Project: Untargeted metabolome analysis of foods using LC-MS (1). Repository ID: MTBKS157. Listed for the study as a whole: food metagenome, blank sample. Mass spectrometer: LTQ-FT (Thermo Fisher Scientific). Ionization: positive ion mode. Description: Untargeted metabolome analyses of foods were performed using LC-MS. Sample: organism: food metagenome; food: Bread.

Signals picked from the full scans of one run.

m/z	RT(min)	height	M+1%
1395.649	37.48	7.0e4	-
1023.470	37.48	6.2e4	-
1163.875	37.48	5.3e4	-
1193.883	37.48	5.3e4	143
1408.056	37.48	5.1e4	-
1000.018	37.48	5.0e4	83
1173.209	37.48	4.6e4	-
1047.054	37.48	4.5e4	-
1029.764	37.48	4.5e4	-
1006.417	37.48	4.3e4	-
880.909	37.48	4.2e4	-
1000.362	37.48	4.2e4	209
1169.041	37.48	4.0e4	119
1020.175	37.48	3.8e4	-
1220.891	37.48	3.7e4	-
1216.725	37.48	3.2e4	-
1000.125	37.48	3.2e4	-
1200.723	37.48	3.1e4	106
1007.326	37.48	2.9e4	-
1000.220	37.48	2.9e4	-
479.848	37.48	2.8e4	-
1343.872	37.48	2.6e4	-
1175.849	37.48	2.5e4	-
561.632	37.48	2.5e4	-
875.782	37.51	9.8e4	-
1169.205	37.51	6.9e4	-
1166.968	37.51	6.2e4	102
1002.755	37.51	5.9e4	-
1019.756	37.51	5.8e4	33
1124.107	37.51	5.5e4	-
1005.755	37.51	5.5e4	-
1019.616	37.51	5.1e4	78
1047.196	37.51	4.4e4	-
552.460	37.51	4.1e4	-
1008.026	37.51	4.0e4	-
1122.354	37.51	3.8e4	-
1004.738	37.51	3.6e4	-
1167.638	37.51	3.6e4	-
1175.050	37.51	3.3e4	-
424.971	37.51	3.2e4	-
